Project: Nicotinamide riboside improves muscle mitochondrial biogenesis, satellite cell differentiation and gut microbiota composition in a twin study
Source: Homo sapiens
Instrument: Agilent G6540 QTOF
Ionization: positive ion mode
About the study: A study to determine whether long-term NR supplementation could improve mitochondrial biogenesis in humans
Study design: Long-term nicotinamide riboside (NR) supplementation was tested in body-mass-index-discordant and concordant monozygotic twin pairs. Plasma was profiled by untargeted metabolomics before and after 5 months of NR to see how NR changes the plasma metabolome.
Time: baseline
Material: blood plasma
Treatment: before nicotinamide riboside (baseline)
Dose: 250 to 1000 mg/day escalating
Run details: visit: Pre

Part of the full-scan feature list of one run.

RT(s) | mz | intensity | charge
123 | 251.185 | 4.6e2 | -
123 | 128.071 | 3.9e2 | -
123 | 133.078 | 3.8e2 | -
123 | 180.103 | 7.1e2 | -
123 | 520.278 | 5.9e2 | -
123 | 364.307 | 5.1e2 | -
123 | 288.179 | 4.2e2 | -
124 | 983.605 | 8.4e2 | 1
124 | 285.301 | 6.1e2 | -
124 | 195.149 | 5.5e2 | -
124 | 223.217 | 4.5e2 | -
124 | 59.060 | 4.0e2 | -
124 | 536.332 | 3.8e2 | -
124 | 170.126 | 3.8e2 | -
125 | 961.623 | 6.7e2 | -
125 | 227.154 | 6.7e2 | -
125 | 364.141 | 5.6e2 | -
125 | 107.069 | 4.6e2 | -
125 | 396.357 | 4.6e2 | -
125 | 408.333 | 4.4e2 | -
125 | 522.258 | 1.6e3 | -
125 | 518.265 | 7.2e2 | -
125 | 193.142 | 6.5e2 | -
125 | 569.195 | 5.4e2 | -
125 | 296.160 | 5.1e2 | -
125 | 283.174 | 4.7e2 | -
125 | 178.122 | 4.1e2 | -
126 | 147.077 | 8.2e2 | -
126 | 959.610 | 7.6e2 | 1
126 | 981.592 | 7.0e2 | -
126 | 168.122 | 6.2e2 | -
126 | 142.097 | 6.1e2 | -
126 | 112.050 | 5.0e2 | -
126 | 208.169 | 4.2e2 | -
126 | 248.093 | 1.7e3 | -
126 | 136.075 | 7.7e2 | -
126 | 381.340 | 6.4e2 | -
127 | 109.076 | 7.0e2 | -
127 | 180.101 | 6.1e2 | -
127 | 172.097 | 5.3e2 | -
127 | 148.042 | 4.7e2 | -
127 | 498.400 | 4.5e2 | -
128 | 126.066 | 1.0e3 | -
128 | 656.311 | 8.4e2 | -
128 | 347.315 | 5.3e2 | -
128 | 398.374 | 5.1e2 | -
128 | 468.309 | 7.5e2 | -
128 | 206.189 | 5.1e2 | -
128 | 325.202 | 5.0e2 | -
128 | 240.170 | 5.0e2 | -
129 | 276.196 | 1.3e3 | -
129 | 274.165 | 9.7e2 | -
129 | 322.285 | 9.6e2 | -
129 | 171.150 | 6.3e2 | -
129 | 139.050 | 6.3e2 | -
129 | 156.115 | 4.6e2 | -
129 | 365.341 | 4.4e2 | -
129 | 277.199 | 4.1e2 | -
129 | 298.116 | 2.1e3 | -
129 | 516.249 | 1.6e3 | 1
129 | 977.562 | 1.1e3 | 1
129 | 523.262 | 6.7e2 | -
129 | 351.329 | 6.5e2 | -
129 | 337.274 | 5.9e2 | -
129 | 999.544 | 5.0e2 | -
129 | 440.377 | 4.8e2 | -
130 | 955.579 | 2.0e3 | 1
130 | 469.392 | 8.0e2 | -
130 | 524.372 | 6.4e2 | -
130 | 181.133 | 5.3e2 | -
131 | 697.339 | 1.8e3 | 1
131 | 357.688 | 1.3e3 | -
131 | 231.172 | 6.5e2 | -
131 | 931.579 | 6.8e2 | -
131 | 428.380 | 6.4e2 | -
131 | 144.102 | 6.3e2 | -
131 | 136.049 | 4.2e2 | -
131 | 746.563 | 4.0e2 | -
132 | 245.187 | 1.5e3 | -
132 | 224.130 | 7.7e2 | -
132 | 309.297 | 4.5e2 | -
132 | 953.560 | 4.3e2 | -
132 | 372.348 | 3.7e2 | -
133 | 907.579 | 5.4e2 | -
133 | 386.123 | 5.1e2 | -
133 | 378.327 | 8.2e2 | -
133 | 318.183 | 8.1e2 | -
133 | 272.232 | 6.8e2 | -
133 | 230.138 | 5.5e2 | -
133 | 410.347 | 3.8e2 | -
134 | 492.249 | 5.7e2 | -
134 | 372.274 | 4.4e2 | -
134 | 200.140 | 1.6e3 | -
134 | 244.190 | 1.4e3 | -
134 | 498.258 | 1.2e3 | -
134 | 227.173 | 1.2e3 | -
134 | 212.145 | 8.1e2 | -
134 | 300.203 | 6.1e2 | -
134 | 280.239 | 5.9e2 | -
134 | 364.141 | 4.1e2 | -
135 | 271.094 | 1.3e3 | -
135 | 168.122 | 9.3e2 | -
135 | 365.344 | 5.9e2 | -
135 | 195.185 | 5.4e2 | -
136 | 336.311 | 1.1e3 | -
136 | 226.182 | 6.3e2 | -
136 | 257.223 | 6.2e2 | -
136 | 159.066 | 4.0e2 | -
136 | 448.304 | 3.8e2 | -
136 | 199.130 | 7.2e2 | -
136 | 474.258 | 7.0e2 | -
136 | 181.169 | 5.4e2 | -
136 | 783.568 | 4.5e2 | -
137 | 139.123 | 1.9e3 | -
137 | 452.278 | 1.2e3 | 1
137 | 351.332 | 6.9e2 | -
137 | 672.525 | 6.4e2 | -
137 | 288.228 | 4.8e2 | -
137 | 236.937 | 4.8e2 | -
137 | 90.091 | 9.6e2 | -
137 | 359.124 | 7.4e2 | -
137 | 123.055 | 5.1e2 | -
137 | 346.131 | 4.0e2 | -
138 | 299.139 | 1.3e3 | 1
138 | 296.149 | 1.2e3 | -
138 | 319.284 | 4.6e2 | -
138 | 214.181 | 4.4e2 | -
138 | 289.291 | 4.1e2 | -
139 | 350.290 | 4.0e2 | -
139 | 297.241 | 3.9e2 | -
139 | 147.982 | 3.9e2 | -
139 | 227.167 | 7.4e2 | -
139 | 786.603 | 4.3e2 | -
140 | 364.341 | 1.8e3 | -
140 | 59.060 | 4.9e2 | -
140 | 244.192 | 1.2e3 | -
140 | 243.287 | 1.0e3 | -
140 | 378.322 | 7.8e2 | -
140 | 428.384 | 6.6e2 | -
140 | 111.092 | 6.6e2 | -
140 | 710.205 | 5.8e2 | -
140 | 396.356 | 4.5e2 | -
140 | 659.514 | 4.4e2 | -
140 | 466.300 | 4.1e2 | -
141 | 162.126 | 8.0e2 | -
141 | 282.279 | 7.5e2 | -
141 | 386.123 | 6.2e2 | -
141 | 155.118 | 4.8e2 | -
141 | 410.346 | 4.0e2 | -
142 | 142.098 | 5.7e2 | -
142 | 213.197 | 5.0e2 | -
142 | 665.460 | 4.6e2 | -
142 | 645.496 | 3.8e2 | -
142 | 425.364 | 7.4e2 | -
142 | 283.174 | 4.8e2 | -
142 | 156.112 | 4.2e2 | -
142 | 238.191 | 3.8e2 | -
143 | 364.308 | 5.0e2 | -
143 | 172.099 | 4.5e2 | -
143 | 256.263 | 4.4e2 | -
144 | 239.149 | 9.0e2 | -
144 | 585.475 | 7.4e2 | -
144 | 601.470 | 6.1e2 | -
144 | 347.316 | 4.8e2 | -
144 | 454.371 | 4.8e2 | -
144 | 484.306 | 4.0e2 | -
144 | 155.081 | 8.9e2 | -
144 | 136.050 | 4.6e2 | -
144 | 300.200 | 4.0e2 | -
145 | 234.100 | 3.9e2 | -
145 | 394.317 | 5.4e2 | -
146 | 378.328 | 6.3e2 | -
146 | 702.534 | 5.2e2 | -
146 | 746.560 | 4.6e2 | -
146 | 199.179 | 4.2e2 | -
147 | 316.321 | 6.9e2 | -
147 | 398.374 | 4.5e2 | -
147 | 243.206 | 4.6e2 | -
147 | 396.333 | 4.1e2 | -
148 | 377.147 | 1.5e3 | -
148 | 391.289 | 4.8e2 | -
148 | 399.128 | 4.7e2 | -
148 | 251.152 | 4.7e2 | -
148 | 659.511 | 4.5e2 | -
148 | 289.295 | 4.2e2 | -
148 | 326.146 | 7.0e2 | -
148 | 147.982 | 4.4e2 | -
148 | 251.184 | 3.9e2 | -
149 | 333.301 | 1.0e3 | -
149 | 196.144 | 4.8e2 | -
149 | 79.989 | 4.0e2 | -
149 | 406.328 | 3.8e2 | -
150 | 541.450 | 6.7e2 | -
150 | 174.125 | 5.7e2 | -
150 | 265.116 | 5.7e2 | -
150 | 133.076 | 5.1e2 | -
150 | 351.331 | 5.0e2 | -
150 | 111.054 | 4.9e2 | -
150 | 528.435 | 4.5e2 | -
150 | 158.118 | 9.2e2 | -
150 | 322.281 | 7.9e2 | -
150 | 354.342 | 3.7e2 | -
151 | 488.298 | 1.4e3 | 1
151 | 448.305 | 1.2e3 | -
151 | 707.491 | 7.6e2 | -
151 | 226.183 | 7.5e2 | -
151 | 430.297 | 7.0e2 | 1
151 | 158.964 | 6.2e2 | -
151 | 449.312 | 6.1e2 | -
151 | 319.282 | 5.0e2 | -
151 | 688.520 | 4.7e2 | -
151 | 312.161 | 4.5e2 | -
151 | 209.164 | 4.1e2 | -
152 | 466.318 | 8.9e2 | -
152 | 430.292 | 6.8e2 | 1
152 | 256.176 | 4.7e2 | -
152 | 675.676 | 3.9e2 | -
153 | 181.133 | 5.0e2 | -
153 | 237.232 | 4.4e2 | -
153 | 260.150 | 1.3e3 | -
153 | 122.095 | 1.0e3 | -
153 | 425.367 | 8.4e2 | -
153 | 585.481 | 4.6e2 | -
153 | 89.060 | 4.2e2 | -
154 | 242.222 | 6.9e2 | -
154 | 222.112 | 4.4e2 | -
155 | 64.016 | 2.3e3 | -
155 | 161.137 | 7.0e2 | -
155 | 386.122 | 6.4e2 | -
155 | 358.091 | 6.1e2 | -
155 | 109.076 | 5.2e2 | -
155 | 272.235 | 5.0e2 | -
155 | 114.127 | 1.2e3 | -
155 | 279.169 | 8.0e2 | -
155 | 280.237 | 5.1e2 | -
156 | 302.197 | 1.6e3 | -
156 | 227.175 | 1.4e3 | -
156 | 337.143 | 8.4e2 | -
156 | 410.346 | 5.2e2 | -
156 | 171.149 | 4.3e2 | -
156 | 190.050 | 7.1e2 | -
156 | 469.389 | 4.5e2 | -
156 | 213.140 | 4.5e2 | -
156 | 174.998 | 4.3e2 | -
156 | 196.144 | 4.0e2 | -
157 | 178.089 | 1.0e3 | -
157 | 199.129 | 8.7e2 | -
157 | 229.198 | 6.3e2 | -
157 | 170.127 | 4.1e2 | -
157 | 472.373 | 4.1e2 | -
158 | 172.133 | 8.1e2 | -
158 | 243.134 | 6.1e2 | -
158 | 161.064 | 5.6e2 | -
158 | 136.050 | 4.3e2 | -
158 | 334.139 | 4.3e2 | -
158 | 759.575 | 4.2e2 | -
158 | 710.211 | 4.2e2 | -
158 | 148.112 | 4.1e2 | -
158 | 111.091 | 4.0e2 | -
159 | 122.081 | 1.1e3 | -
159 | 157.133 | 6.5e2 | -
159 | 316.320 | 6.3e2 | -
159 | 679.512 | 5.3e2 | -
159 | 385.350 | 5.7e2 | -
160 | 231.085 | 1.8e3 | -
160 | 209.103 | 1.8e3 | -
160 | 308.295 | 1.6e3 | -
160 | 312.157 | 5.9e2 | -
160 | 250.177 | 4.3e2 | -
160 | 251.157 | 3.8e2 | -
161 | 145.985 | 7.3e2 | -
161 | 195.148 | 7.0e2 | -
161 | 365.343 | 6.5e2 | -
161 | 211.142 | 4.9e2 | -
161 | 299.139 | 1.3e3 | 1
161 | 265.117 | 5.5e2 | -
161 | 440.383 | 5.3e2 | -
161 | 629.497 | 4.5e2 | -
161 | 426.360 | 4.0e2 | -
162 | 410.347 | 4.5e2 | -
162 | 193.144 | 5.6e2 | -
163 | 351.329 | 8.1e2 | -
163 | 702.536 | 6.8e2 | -
163 | 243.208 | 5.4e2 | -
163 | 601.472 | 5.2e2 | -
163 | 156.112 | 5.2e2 | -
163 | 323.289 | 5.2e2 | -
163 | 354.342 | 3.8e2 | -
164 | 181.169 | 3.9e2 | -
164 | 340.352 | 3.9e2 | -
164 | 381.338 | 7.0e2 | -
164 | 237.235 | 6.1e2 | -
164 | 146.118 | 4.8e2 | -
164 | 223.217 | 3.8e2 | -
165 | 192.102 | 8.4e2 | -
165 | 153.137 | 5.0e2 | -
165 | 124.039 | 3.9e2 | -
165 | 213.145 | 3.9e2 | -
166 | 382.379 | 9.1e2 | -
166 | 528.433 | 5.6e2 | -
166 | 62.929 | 4.8e2 | -
166 | 288.087 | 3.9e2 | -
167 | 226.178 | 8.1e2 | -
167 | 364.196 | 7.4e2 | -
167 | 274.016 | 4.5e2 | -
167 | 318.192 | 1.2e3 | -
167 | 378.324 | 7.0e2 | -
167 | 386.176 | 6.3e2 | -
167 | 237.233 | 6.0e2 | -
167 | 172.098 | 5.1e2 | -
167 | 147.983 | 4.9e2 | -
167 | 294.254 | 4.7e2 | -
167 | 185.165 | 3.9e2 | -
168 | 266.173 | 5.6e2 | -
168 | 522.352 | 3.9e2 | -
169 | 472.373 | 4.9e2 | -
169 | 242.225 | 5.0e2 | -
170 | 109.076 | 6.5e2 | -
170 | 931.528 | 6.3e2 | 1
170 | 887.562 | 5.7e2 | -
170 | 142.098 | 5.6e2 | -
170 | 243.135 | 5.6e2 | -
170 | 386.125 | 5.5e2 | -
170 | 907.531 | 5.2e2 | -
170 | 364.140 | 4.1e2 | -
170 | 312.162 | 3.9e2 | -
170 | 909.546 | 2.0e3 | 1
170 | 625.518 | 8.7e2 | 1
170 | 144.103 | 8.7e2 | -
170 | 289.293 | 7.3e2 | -
170 | 255.205 | 4.6e2 | -
170 | 167.153 | 3.9e2 | -
171 | 565.568 | 8.2e2 | -
171 | 760.579 | 5.6e2 | -
171 | 131.162 | 5.5e2 | -
171 | 498.406 | 3.8e2 | -
172 | 339.345 | 1.5e3 | -
172 | 300.201 | 5.9e2 | -
172 | 173.127 | 5.1e2 | -
172 | 181.169 | 3.9e2 | -
172 | 272.233 | 7.4e2 | -
172 | 440.379 | 5.5e2 | -
172 | 347.313 | 5.5e2 | -
173 | 180.102 | 1.7e3 | 1
173 | 171.150 | 5.7e2 | -
173 | 126.110 | 4.4e2 | -
173 | 213.148 | 4.2e2 | -
173 | 325.201 | 4.2e2 | -
173 | 244.191 | 1.0e3 | -
173 | 129.102 | 9.4e2 | -
173 | 114.055 | 9.3e2 | -
174 | 352.325 | 4.1e2 | -
174 | 462.323 | 3.9e2 | -
175 | 336.315 | 1.3e3 | 1
175 | 173.130 | 8.2e2 | -
175 | 710.210 | 4.4e2 | -
175 | 242.222 | 4.2e2 | -
175 | 122.054 | 9.2e2 | -
175 | 382.381 | 5.8e2 | -
175 | 214.181 | 4.7e2 | -
176 | 224.130 | 5.3e2 | -
176 | 309.296 | 4.9e2 | -
176 | 288.231 | 4.4e2 | -
176 | 80.947 | 4.1e2 | -
176 | 162.127 | 4.1e2 | -
176 | 319.284 | 4.0e2 | -
177 | 347.317 | 6.6e2 | -
177 | 210.162 | 5.6e2 | -
177 | 585.476 | 5.4e2 | -
177 | 224.175 | 3.8e2 | -
177 | 881.518 | 8.8e2 | 1
177 | 181.134 | 6.9e2 | -
177 | 243.206 | 4.8e2 | -
177 | 236.940 | 4.4e2 | -
177 | 228.230 | 4.2e2 | -
177 | 256.175 | 3.9e2 | -
177 | 153.138 | 3.8e2 | -
178 | 599.503 | 1.3e3 | -
178 | 881.513 | 7.8e2 | 1
178 | 600.499 | 6.7e2 | -
178 | 364.306 | 6.5e2 | -
178 | 166.087 | 5.1e2 | -
178 | 251.183 | 4.7e2 | -
178 | 105.043 | 4.5e2 | -
178 | 195.183 | 4.1e2 | -
178 | 266.172 | 5.6e2 | -
178 | 174.125 | 4.3e2 | -
179 | 300.202 | 4.8e2 | -
179 | 222.112 | 4.2e2 | -
179 | 629.544 | 3.9e2 | -
180 | 428.384 | 6.1e2 | -
180 | 484.406 | 4.2e2 | -
180 | 250.177 | 3.8e2 | -
180 | 151.096 | 2.2e3 | -
180 | 114.091 | 5.8e2 | -
180 | 542.426 | 5.1e2 | -
180 | 325.198 | 4.4e2 | -
181 | 311.314 | 1.2e3 | -
181 | 316.321 | 7.3e2 | -
181 | 89.059 | 4.6e2 | -
